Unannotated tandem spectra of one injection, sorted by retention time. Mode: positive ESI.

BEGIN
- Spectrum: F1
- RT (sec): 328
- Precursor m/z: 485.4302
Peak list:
59.063: 26 / 88.114: 2 / 95.062: 1 / 265.269: 2 / 266.280: 2 /
327.295: 2 / 338.954: 2 / 365.244: 1 / 407.241: 4 / 423.947: 2 /
441.880: 2 / 467.439: 1 / 467.453: 3 / 485.431: 100
END

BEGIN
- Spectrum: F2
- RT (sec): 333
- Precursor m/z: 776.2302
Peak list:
223.063: 5 / 267.000: 5 / 281.052: 12 / 297.081: 5 / 341.018: 11 /
355.069: 30 / 371.101: 31 / 389.109: 2 / 429.087: 16 / 445.119: 17 /
503.107: 11 / 519.136: 6 / 741.195: 13 / 776.231: 100
END

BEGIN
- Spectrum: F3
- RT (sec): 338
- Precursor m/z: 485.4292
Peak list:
59.063: 33 / 88.112: 2 / 95.063: 1 / 102.124: 2 / 128.954: 1 /
256.264: 3 / 365.005: 1 / 398.190: 1 / 398.233: 1 / 402.223: 1 /
425.254: 1 / 426.119: 1 / 427.359: 1 / 485.432: 100
END

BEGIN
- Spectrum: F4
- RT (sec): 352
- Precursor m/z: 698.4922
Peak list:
119.086: 17 / 135.080: 2 / 267.268: 15 / 395.313: 3 / 413.327: 45 /
529.389: 28 / 547.399: 74 / 681.473: 100 / 698.498: 95
END

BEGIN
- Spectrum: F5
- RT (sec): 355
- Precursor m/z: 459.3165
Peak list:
69.046: 100 / 88.113: 31 / 89.116: 6 / 129.055: 2 / 149.023: 9 /
287.171: 2 / 391.288: 8 / 399.293: 26 / 442.315: 9 / 442.406: 7
END

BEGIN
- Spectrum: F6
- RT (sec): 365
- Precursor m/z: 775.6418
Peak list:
184.073: 23 / 717.589: 100 / 775.642: 16
END

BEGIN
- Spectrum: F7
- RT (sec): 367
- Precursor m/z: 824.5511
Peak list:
556.504: 7 / 556.527: 4 / 658.471: 4 / 659.437: 3 / 659.462: 3 /
680.500: 23 / 682.512: 3 / 683.512: 3 / 739.568: 82 / 741.575: 3 /
742.582: 13 / 762.548: 4 / 764.527: 5 / 824.552: 100
END

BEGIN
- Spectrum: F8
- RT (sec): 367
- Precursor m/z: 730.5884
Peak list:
184.070: 100 / 557.501: 29 / 682.469: 33 / 682.510: 33 / 683.497: 44 /
717.586: 33 / 718.578: 86 / 718.630: 45 / 719.578: 33 / 719.607: 78 /
720.553: 45 / 720.600: 67 / 720.623: 89 / 722.604: 22
END

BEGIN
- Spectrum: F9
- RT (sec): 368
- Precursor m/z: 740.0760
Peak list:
146.982: 2 / 517.512: 2 / 556.507: 40 / 557.511: 49 / 680.498: 57 /
681.503: 100 / 740.071: 15
END

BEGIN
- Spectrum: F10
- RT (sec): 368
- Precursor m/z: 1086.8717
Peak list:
184.072: 12 / 556.510: 2 / 680.498: 10 / 717.585: 100 / 718.596: 10 /
739.571: 59 / 740.573: 5 / 1086.872: 43
END

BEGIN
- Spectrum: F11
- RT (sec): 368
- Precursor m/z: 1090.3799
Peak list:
556.506: 4 / 664.531: 7 / 665.531: 3 / 680.493: 7 / 680.515: 6 /
681.499: 8 / 723.600: 21 / 724.610: 17 / 739.567: 81 / 740.573: 46 /
741.580: 3 / 1090.376: 100
END

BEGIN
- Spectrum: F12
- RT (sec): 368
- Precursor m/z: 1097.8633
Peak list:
556.505: 5 / 680.499: 16 / 739.572: 100 / 740.576: 11 / 1097.863: 59
END

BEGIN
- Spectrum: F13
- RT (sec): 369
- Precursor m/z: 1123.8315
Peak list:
556.518: 4 / 680.461: 2 / 680.506: 13 / 739.574: 80 / 740.589: 9 /
791.501: 2 / 879.521: 2 / 1042.687: 3 / 1123.829: 100
END

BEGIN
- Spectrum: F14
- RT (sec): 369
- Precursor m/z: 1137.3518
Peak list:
556.500: 2 / 680.495: 9 / 723.605: 2 / 739.573: 69 / 740.574: 14 /
741.569: 3 / 818.515: 5 / 818.556: 2 / 879.519: 2 / 1076.817: 3 /
1077.781: 2 / 1106.344: 11 / 1106.825: 5 / 1137.341: 100
END

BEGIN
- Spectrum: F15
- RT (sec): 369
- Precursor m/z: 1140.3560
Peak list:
556.502: 3 / 680.494: 14 / 739.571: 100 / 740.584: 10 / 824.562: 2 /
1079.818: 2 / 1109.362: 6 / 1109.845: 2 / 1140.350: 68
END

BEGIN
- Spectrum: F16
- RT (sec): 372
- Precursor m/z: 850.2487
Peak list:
266.999: 4 / 281.051: 8 / 297.083: 3 / 341.018: 8 / 355.070: 32 /
371.102: 24 / 429.089: 12 / 445.120: 15 / 503.108: 4 / 519.137: 3 /
680.502: 3 / 739.572: 8 / 815.211: 14 / 850.251: 100
END

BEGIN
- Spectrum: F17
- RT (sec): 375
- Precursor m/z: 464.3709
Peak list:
74.098: 60 / 88.114: 7 / 149.022: 2 / 165.039: 4 / 167.035: 2 /
171.136: 2 / 381.199: 3 / 417.319: 7 / 429.090: 3 / 431.086: 3 /
446.387: 2 / 447.342: 4 / 447.369: 5 / 464.374: 100
END

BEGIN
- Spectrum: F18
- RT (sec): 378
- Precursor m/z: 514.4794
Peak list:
88.114: 71 / 133.091: 2 / 301.139: 2 / 413.266: 44 / 496.845: 2 /
514.484: 100
END

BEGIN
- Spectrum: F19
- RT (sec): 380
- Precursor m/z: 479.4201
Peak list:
88.113: 100 / 89.116: 23
END

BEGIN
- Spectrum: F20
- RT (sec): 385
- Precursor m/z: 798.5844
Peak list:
113.133: 2 / 149.023: 20 / 167.034: 7 / 261.149: 4 / 279.159: 9 /
391.284: 100 / 408.311: 3 / 581.543: 4 / 798.593: 22
END

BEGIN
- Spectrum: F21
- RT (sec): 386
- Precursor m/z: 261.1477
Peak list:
98.976: 100 / 99.980: 15 / 99.989: 15 / 119.088: 14 / 140.000: 27 /
141.003: 32 / 141.039: 25 / 158.994: 20 / 159.035: 36 / 159.998: 13 /
160.039: 47 / 178.057: 23 / 205.131: 14 / 220.089: 17
END

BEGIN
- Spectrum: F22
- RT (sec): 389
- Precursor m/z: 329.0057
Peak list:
59.064: 4 / 98.985: 83 / 102.129: 2 / 104.995: 3 / 174.989: 15 /
174.996: 13 / 176.993: 10 / 250.997: 19 / 251.015: 7 / 253.000: 58 /
329.006: 100
END

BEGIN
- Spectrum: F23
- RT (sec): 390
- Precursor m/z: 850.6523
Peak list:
579.537: 7 / 734.484: 3 / 789.488: 5 / 790.500: 100 / 850.649: 43
END

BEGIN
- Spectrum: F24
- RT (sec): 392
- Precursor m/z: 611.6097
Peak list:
88.113: 32 / 236.235: 4 / 281.050: 1 / 284.276: 1 / 355.070: 4 /
356.074: 1 / 413.266: 4 / 488.492: 1 / 506.467: 3 / 506.501: 11 /
524.504: 5 / 551.343: 1 / 611.605: 100
END

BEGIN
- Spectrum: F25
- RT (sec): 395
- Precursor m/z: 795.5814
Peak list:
579.535: 100 / 778.558: 17 / 795.586: 12
END

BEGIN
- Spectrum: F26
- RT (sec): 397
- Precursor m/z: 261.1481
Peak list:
98.976: 100 / 99.979: 14 / 99.987: 8 / 140.000: 32 / 141.007: 33 /
158.989: 10 / 160.031: 17 / 177.060: 7 / 178.098: 7 / 201.020: 12 /
201.057: 16 / 201.097: 16 / 226.185: 43
END

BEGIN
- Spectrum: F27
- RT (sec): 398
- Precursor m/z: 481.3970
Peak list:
88.114: 64 / 89.116: 27 / 90.096: 3 / 90.118: 7 / 102.129: 2 /
373.967: 5 / 413.240: 5 / 413.287: 4 / 463.277: 6 / 464.291: 2 /
481.401: 100
END

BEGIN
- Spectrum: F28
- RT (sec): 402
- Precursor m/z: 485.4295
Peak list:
59.063: 24 / 88.110: 5 / 100.114: 1 / 102.127: 3 / 255.912: 2 /
324.327: 2 / 395.307: 1 / 397.289: 2 / 398.238: 5 / 407.244: 5 /
425.342: 1 / 425.371: 3 / 468.366: 2 / 485.431: 100
END

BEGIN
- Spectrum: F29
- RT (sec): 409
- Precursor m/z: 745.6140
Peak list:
125.001: 1 / 184.074: 29 / 559.743: 2 / 745.619: 100
END

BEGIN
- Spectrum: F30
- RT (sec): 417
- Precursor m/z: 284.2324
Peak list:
88.113: 100 / 114.959: 13 / 143.153: 12 / 159.147: 9 / 183.155: 9 /
196.142: 14 / 199.181: 19 / 200.144: 18 / 201.152: 22 / 201.163: 30 /
224.092: 23 / 225.156: 10 / 267.141: 20 / 284.235: 52
END

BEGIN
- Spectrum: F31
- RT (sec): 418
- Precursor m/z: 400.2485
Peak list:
88.113: 100 / 121.062: 2 / 199.075: 8 / 200.069: 2 / 271.150: 15 /
297.282: 4 / 300.162: 3 / 313.182: 3 / 322.930: 3 / 383.269: 4 /
383.282: 9 / 400.251: 53
END

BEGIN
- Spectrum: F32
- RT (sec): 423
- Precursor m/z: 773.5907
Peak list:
184.073: 18 / 579.535: 3 / 601.517: 8 / 725.510: 15 / 762.601: 100 /
763.604: 16 / 773.591: 13
END

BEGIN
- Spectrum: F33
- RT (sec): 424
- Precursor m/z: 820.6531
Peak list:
184.073: 11 / 762.600: 100 / 820.654: 20
END

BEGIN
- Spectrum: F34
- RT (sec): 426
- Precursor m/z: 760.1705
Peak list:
184.069: 17 / 184.079: 13 / 281.059: 18 / 341.013: 29 / 355.076: 67 /
371.108: 18 / 429.101: 20 / 574.503: 42 / 574.534: 100 / 579.544: 15 /
683.445: 41 / 700.489: 17
END

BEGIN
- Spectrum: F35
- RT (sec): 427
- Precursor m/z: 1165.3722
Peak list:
534.514: 4 / 535.527: 6 / 553.538: 6 / 601.521: 4 / 610.598: 4 /
611.586: 7 / 611.615: 3 / 612.568: 2 / 612.594: 7 / 725.518: 5 /
725.542: 2 / 784.581: 100 / 785.586: 16 / 1165.382: 96
END

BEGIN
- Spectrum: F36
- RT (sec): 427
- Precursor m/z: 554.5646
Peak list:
252.269: 3 / 253.272: 5 / 254.275: 2 / 264.270: 30 / 265.273: 48 /
266.276: 25 / 282.280: 4 / 283.284: 7 / 284.286: 4 / 506.520: 4 /
518.522: 14 / 534.523: 5 / 536.531: 100
END

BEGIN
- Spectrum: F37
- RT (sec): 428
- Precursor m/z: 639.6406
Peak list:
88.114: 66 / 264.269: 10 / 516.515: 2 / 534.526: 31 / 552.536: 13 /
639.640: 100
END

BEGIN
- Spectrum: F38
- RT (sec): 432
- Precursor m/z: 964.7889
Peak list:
413.267: 18 / 574.516: 100 / 579.537: 2 / 964.793: 51
END

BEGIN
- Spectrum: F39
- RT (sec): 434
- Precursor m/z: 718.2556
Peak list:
184.077: 69 / 185.077: 13 / 356.973: 6 / 358.981: 18 / 359.002: 6 /
387.007: 18 / 445.223: 13 / 543.168: 11 / 579.545: 54 / 580.537: 15 /
610.273: 33 / 611.241: 24 / 611.274: 38 / 701.452: 100
END

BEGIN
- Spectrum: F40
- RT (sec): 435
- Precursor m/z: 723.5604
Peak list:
580.538: 27 / 581.542: 18 / 582.544: 100 / 723.562: 88
END

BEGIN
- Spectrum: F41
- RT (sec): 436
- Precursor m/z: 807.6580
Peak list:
579.535: 100 / 720.555: 78 / 722.486: 9 / 744.458: 6 / 749.544: 3 /
807.655: 84
END

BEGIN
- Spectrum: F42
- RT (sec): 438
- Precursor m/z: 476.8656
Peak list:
86.099: 65 / 372.949: 90 / 394.211: 62 / 394.232: 93 / 398.837: 93 /
414.953: 63 / 416.856: 79 / 416.929: 48 / 417.285: 64 / 419.069: 64 /
432.939: 89 / 458.823: 100 / 459.238: 50 / 460.270: 50
END

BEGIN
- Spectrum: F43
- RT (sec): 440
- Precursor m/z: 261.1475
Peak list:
88.118: 7 / 98.978: 100 / 99.982: 37 / 140.000: 69 / 140.960: 9 /
141.008: 28 / 159.033: 78 / 159.983: 10 / 159.999: 20 / 200.061: 8 /
200.964: 17 / 201.063: 39 / 202.118: 17
END

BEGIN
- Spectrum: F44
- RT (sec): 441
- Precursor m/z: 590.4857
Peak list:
200.239: 11 / 327.283: 5 / 327.298: 2 / 590.494: 100
END

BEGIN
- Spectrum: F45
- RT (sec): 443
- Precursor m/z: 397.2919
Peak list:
88.113: 13 / 102.132: 7 / 155.038: 3 / 173.041: 16 / 216.946: 2 /
285.173: 17 / 296.220: 8 / 310.215: 5 / 310.246: 3 / 397.290: 100
END

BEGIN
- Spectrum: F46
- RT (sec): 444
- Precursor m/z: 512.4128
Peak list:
71.086: 1 / 88.114: 4 / 89.060: 4 / 89.112: 2 / 133.087: 6 /
177.111: 7 / 327.205: 42 / 430.229: 3 / 430.251: 2 / 495.382: 12 /
495.408: 3 / 512.420: 100
END

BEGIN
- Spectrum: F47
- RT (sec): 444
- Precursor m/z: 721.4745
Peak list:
451.218: 4 / 579.533: 7 / 580.538: 100 / 721.474: 63
END

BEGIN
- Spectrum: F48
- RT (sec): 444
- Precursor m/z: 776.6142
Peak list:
184.072: 7 / 445.187: 2 / 445.195: 2 / 445.222: 3 / 446.205: 10 /
463.218: 4 / 591.350: 3 / 591.372: 2 / 715.459: 10 / 716.460: 73 /
716.503: 3 / 776.607: 100
END

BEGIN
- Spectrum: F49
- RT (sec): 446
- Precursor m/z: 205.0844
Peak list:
78.953: 13 / 84.999: 11 / 118.086: 31 / 119.980: 14 / 122.939: 29 /
127.959: 20 / 145.055: 12 / 162.101: 12 / 163.968: 100 / 169.964: 12 /
170.971: 11 / 175.120: 14 / 187.992: 11 / 188.141: 10
END

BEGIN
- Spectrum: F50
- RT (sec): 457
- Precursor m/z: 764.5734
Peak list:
102.129: 14 / 579.534: 26 / 663.454: 1 / 764.572: 100
END

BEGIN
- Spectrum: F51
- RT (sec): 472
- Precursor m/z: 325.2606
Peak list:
88.113: 100 / 97.098: 7 / 180.173: 10 / 181.058: 9 / 196.139: 16 /
208.172: 31 / 223.110: 18 / 224.170: 14 / 238.155: 19 / 242.131: 8 /
242.191: 16 / 265.155: 7 / 308.262: 29 / 325.261: 52
END

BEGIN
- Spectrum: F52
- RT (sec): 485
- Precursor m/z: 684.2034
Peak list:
147.065: 1 / 207.032: 2 / 221.084: 4 / 266.999: 2 / 281.051: 3 /
295.102: 1 / 324.987: 1 / 341.018: 16 / 355.070: 10 / 400.984: 2 /
429.088: 26 / 475.004: 1 / 489.057: 1 / 684.202: 100
END

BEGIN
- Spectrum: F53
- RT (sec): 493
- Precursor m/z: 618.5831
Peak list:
86.097: 4 / 88.077: 14 / 88.113: 100 / 102.130: 9 / 228.270: 22 /
413.267: 10 / 480.780: 4 / 496.926: 8 / 556.783: 4 / 558.793: 4 /
567.350: 4 / 577.338: 6 / 583.530: 6 / 600.876: 6
END

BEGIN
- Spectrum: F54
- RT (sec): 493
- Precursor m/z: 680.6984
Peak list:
88.113: 4 / 383.141: 2 / 439.215: 2 / 495.266: 15 / 551.329: 17 /
565.524: 5 / 607.392: 27 / 663.455: 100 / 680.702: 27
END

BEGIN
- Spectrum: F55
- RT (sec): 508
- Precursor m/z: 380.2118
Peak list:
84.083: 6 / 88.114: 26 / 102.129: 100 / 143.156: 6 / 195.121: 11 /
201.048: 10 / 237.145: 5 / 259.942: 9 / 260.955: 5 / 279.093: 68 /
284.984: 7 / 297.188: 12 / 301.880: 9 / 363.308: 15
END

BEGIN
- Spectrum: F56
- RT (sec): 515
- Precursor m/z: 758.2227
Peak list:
147.065: 2 / 207.031: 1 / 221.084: 3 / 266.998: 1 / 281.051: 15 /
295.103: 1 / 326.966: 1 / 341.017: 7 / 355.069: 5 / 415.036: 5 /
429.089: 8 / 503.106: 11 / 741.198: 1 / 758.220: 100
END

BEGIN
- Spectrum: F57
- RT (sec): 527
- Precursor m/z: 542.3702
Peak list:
196.974: 6 / 206.998: 3 / 222.991: 6 / 225.006: 38 / 235.028: 14 /
237.040: 3 / 253.037: 14 / 477.287: 10 / 495.295: 9 / 507.334: 100 /
524.355: 6 / 525.349: 16 / 525.385: 7 / 542.372: 82
END

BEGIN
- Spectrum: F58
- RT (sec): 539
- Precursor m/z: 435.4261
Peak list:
84.083: 5 / 88.113: 100 / 102.127: 2 / 348.326: 11 / 352.197: 21 /
352.232: 6 / 399.329: 2 / 400.318: 3 / 417.337: 7 / 435.431: 80
END

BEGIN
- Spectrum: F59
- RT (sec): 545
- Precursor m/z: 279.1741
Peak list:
88.114: 33 / 98.976: 100 / 121.027: 3 / 149.023: 96 / 158.012: 3 /
158.997: 47 / 159.033: 78 / 173.052: 3 / 201.046: 30 / 205.087: 8 /
219.017: 4 / 219.055: 21 / 219.090: 20
END

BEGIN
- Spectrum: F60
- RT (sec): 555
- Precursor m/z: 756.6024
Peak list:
100.112: 1 / 337.241: 20 / 397.297: 2 / 416.309: 1 / 636.534: 1 /
696.585: 35 / 756.607: 100
END

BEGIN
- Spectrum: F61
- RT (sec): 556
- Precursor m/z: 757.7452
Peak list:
83.087: 1 / 100.113: 24 / 337.240: 5 / 338.243: 4 / 397.296: 1 /
696.592: 1 / 697.585: 15 / 757.742: 100
END

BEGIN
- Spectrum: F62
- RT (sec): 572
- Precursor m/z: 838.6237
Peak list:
521.260: 3 / 549.295: 1 / 761.504: 33 / 773.541: 26 / 778.586: 1 /
791.551: 21 / 803.589: 2 / 821.603: 3 / 838.625: 100
END

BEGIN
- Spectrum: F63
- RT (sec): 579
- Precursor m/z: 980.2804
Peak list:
221.084: 3 / 281.052: 7 / 291.231: 3 / 295.102: 1 / 341.019: 3 /
347.259: 1 / 355.070: 7 / 415.039: 2 / 429.089: 10 / 503.108: 8 /
655.493: 5 / 963.727: 46 / 980.279: 100
END

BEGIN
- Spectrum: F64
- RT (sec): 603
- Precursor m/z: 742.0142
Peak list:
577.850: 22 / 659.927: 11 / 707.510: 1 / 742.007: 100
END

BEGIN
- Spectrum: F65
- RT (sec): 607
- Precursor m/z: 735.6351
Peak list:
59.064: 9 / 357.973: 1 / 386.008: 1 / 413.275: 1 / 610.231: 1 /
610.253: 6 / 635.444: 1 / 640.311: 1 / 658.092: 1 / 670.348: 1 /
675.531: 1 / 689.526: 1 / 700.405: 2 / 735.639: 100
END

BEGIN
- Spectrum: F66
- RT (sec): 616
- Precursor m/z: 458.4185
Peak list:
88.113: 100 / 315.179: 2 / 398.296: 16 / 441.278: 3 / 441.320: 4 /
458.421: 82
END

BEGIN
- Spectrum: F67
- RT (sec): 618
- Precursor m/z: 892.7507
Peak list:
295.066: 2 / 323.097: 15 / 575.379: 32 / 603.413: 3 / 799.632: 5 /
815.615: 3 / 815.647: 7 / 827.659: 91 / 845.678: 8 / 857.708: 100 /
875.718: 22 / 892.746: 79
END

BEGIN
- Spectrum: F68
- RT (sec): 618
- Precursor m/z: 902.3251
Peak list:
596.857: 5 / 597.863: 56 / 598.868: 5 / 612.887: 2 / 613.892: 31 /
614.895: 2 / 902.322: 100
END

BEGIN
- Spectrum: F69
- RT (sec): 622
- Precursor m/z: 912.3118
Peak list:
606.845: 2 / 607.852: 19 / 608.858: 19 / 609.865: 11 / 610.874: 6 /
611.879: 11 / 612.885: 8 / 613.888: 3 / 819.516: 1 / 833.538: 1 /
865.593: 1 / 912.312: 100
END

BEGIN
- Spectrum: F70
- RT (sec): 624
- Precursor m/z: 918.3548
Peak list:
611.919: 4 / 612.884: 33 / 613.890: 100 / 614.898: 33 / 615.520: 3 /
615.894: 6 / 915.417: 3 / 918.349: 98
END

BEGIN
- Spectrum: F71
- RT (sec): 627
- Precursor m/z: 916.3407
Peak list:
610.874: 8 / 611.879: 58 / 612.886: 55 / 613.892: 28 / 614.896: 3 /
916.339: 100
END

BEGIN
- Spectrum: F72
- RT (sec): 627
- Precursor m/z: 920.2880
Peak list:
612.887: 3 / 613.895: 32 / 614.897: 72 / 615.901: 100 / 616.902: 5
END

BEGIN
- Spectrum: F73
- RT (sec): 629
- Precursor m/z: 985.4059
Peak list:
88.113: 10 / 89.117: 1 / 922.621: 1 / 925.506: 2 / 968.777: 1 /
985.413: 100
END

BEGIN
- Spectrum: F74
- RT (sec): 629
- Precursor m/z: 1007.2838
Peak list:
634.866: 2 / 883.041: 3 / 922.300: 96 / 925.318: 7 / 963.246: 2 /
963.268: 2 / 963.312: 8 / 971.342: 3 / 1007.276: 100
END

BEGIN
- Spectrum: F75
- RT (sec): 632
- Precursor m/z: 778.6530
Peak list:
193.017: 3 / 221.048: 18 / 237.043: 3 / 461.294: 6 / 473.329: 30 /
489.325: 3 / 491.339: 3 / 713.575: 3 / 725.612: 11 / 731.581: 3 /
743.622: 100 / 760.649: 3 / 761.630: 13 / 778.657: 98
END

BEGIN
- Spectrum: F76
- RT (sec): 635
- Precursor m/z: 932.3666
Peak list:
610.873: 1 / 611.881: 10 / 612.886: 9 / 613.891: 4 / 626.905: 2 /
627.908: 20 / 628.914: 17 / 629.919: 6 / 915.785: 1 / 932.369: 100
END

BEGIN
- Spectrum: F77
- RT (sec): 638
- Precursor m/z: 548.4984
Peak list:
88.113: 2 / 102.129: 5 / 107.049: 17 / 149.059: 40 / 163.111: 5 /
167.070: 20 / 205.122: 3 / 219.174: 3 / 419.352: 82 / 475.413: 100 /
489.254: 6 / 531.479: 16 / 548.503: 93
END

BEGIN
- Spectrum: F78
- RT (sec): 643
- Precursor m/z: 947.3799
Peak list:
610.872: 5 / 611.878: 8 / 612.887: 5 / 613.892: 2 / 641.913: 1 /
642.929: 16 / 643.935: 14 / 644.940: 9 / 645.947: 4 / 862.586: 1 /
887.420: 1 / 887.586: 1 / 887.695: 1 / 947.390: 100
END

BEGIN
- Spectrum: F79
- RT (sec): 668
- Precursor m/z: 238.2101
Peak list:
84.084: 6 / 88.114: 100 / 95.028: 2 / 112.054: 3 / 137.036: 3 /
154.059: 4 / 154.096: 5 / 155.081: 2 / 155.125: 4 / 195.109: 3 /
196.111: 6 / 196.145: 17 / 221.157: 6 / 238.213: 16
END

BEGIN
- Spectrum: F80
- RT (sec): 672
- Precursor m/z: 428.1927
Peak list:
88.113: 62 / 102.128: 100 / 116.146: 3 / 185.118: 2 / 271.153: 5 /
338.870: 5 / 341.188: 4 / 342.963: 4 / 343.135: 4 / 367.976: 11 /
368.155: 2 / 411.315: 5
END

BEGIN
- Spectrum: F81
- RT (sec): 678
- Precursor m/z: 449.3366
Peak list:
59.063: 50 / 102.128: 4 / 449.340: 100
END

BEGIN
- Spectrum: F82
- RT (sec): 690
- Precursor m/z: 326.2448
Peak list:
88.113: 100 / 89.117: 7 / 102.130: 4 / 107.968: 5 / 175.129: 4 /
183.106: 4 / 223.976: 10 / 239.161: 5 / 241.190: 4 / 265.958: 3 /
265.987: 30 / 266.985: 7 / 309.228: 19 / 326.249: 83
END

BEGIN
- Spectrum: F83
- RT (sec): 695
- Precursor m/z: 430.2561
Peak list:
88.113: 100 / 102.128: 89 / 103.132: 3 / 311.300: 4 / 344.982: 2 /
345.235: 4 / 347.191: 2 / 369.937: 4 / 371.239: 2
END

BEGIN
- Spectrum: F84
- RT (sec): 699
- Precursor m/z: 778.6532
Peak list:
193.017: 3 / 221.048: 19 / 237.044: 4 / 461.292: 6 / 473.329: 29 /
489.322: 4 / 491.339: 3 / 713.573: 3 / 725.610: 10 / 731.585: 4 /
743.622: 97 / 760.647: 3 / 761.631: 11 / 778.659: 100
END

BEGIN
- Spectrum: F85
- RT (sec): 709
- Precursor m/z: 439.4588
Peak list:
88.113: 100 / 89.118: 3 / 102.128: 8 / 269.160: 2 / 352.225: 7 /
352.358: 13 / 422.366: 3 / 439.464: 73
END

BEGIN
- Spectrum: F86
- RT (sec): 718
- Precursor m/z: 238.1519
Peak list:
84.081: 6 / 88.113: 100 / 112.051: 4 / 137.035: 2 / 154.062: 2 /
154.097: 4 / 196.108: 6 / 196.145: 11 / 221.153: 9 / 238.155: 38
END

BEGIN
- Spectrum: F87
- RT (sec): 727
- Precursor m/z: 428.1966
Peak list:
60.084: 2 / 88.113: 63 / 102.128: 100 / 185.116: 3 / 271.154: 6 /
282.963: 2 / 323.921: 2 / 323.955: 2 / 338.864: 6 / 343.219: 2 /
356.873: 5 / 367.939: 2 / 411.287: 4 / 428.200: 65
END

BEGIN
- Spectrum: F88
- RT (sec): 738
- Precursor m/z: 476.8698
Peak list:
86.097: 31 / 128.954: 23 / 128.959: 23 / 263.017: 66 / 269.032: 100 /
329.844: 49 / 345.093: 63 / 398.832: 54 / 398.851: 41 / 416.861: 55 /
416.909: 62 / 416.954: 83 / 459.187: 29 / 460.267: 73
END

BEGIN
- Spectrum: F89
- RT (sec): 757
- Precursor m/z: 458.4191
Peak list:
88.113: 100 / 315.183: 3 / 397.292: 3 / 398.296: 15 / 441.320: 5 /
458.422: 88
END

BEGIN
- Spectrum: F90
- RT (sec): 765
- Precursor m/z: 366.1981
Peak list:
88.113: 69 / 201.045: 10 / 223.110: 2 / 279.094: 100 / 331.252: 4 /
366.199: 29
END

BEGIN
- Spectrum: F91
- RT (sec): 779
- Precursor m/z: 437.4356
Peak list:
88.113: 100 / 102.128: 4 / 149.022: 2 / 350.216: 4 / 350.341: 15 /
377.200: 2 / 377.247: 11 / 392.286: 3 / 420.319: 4
END

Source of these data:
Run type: standard
Method: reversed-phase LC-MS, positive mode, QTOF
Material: lipid standards
Title: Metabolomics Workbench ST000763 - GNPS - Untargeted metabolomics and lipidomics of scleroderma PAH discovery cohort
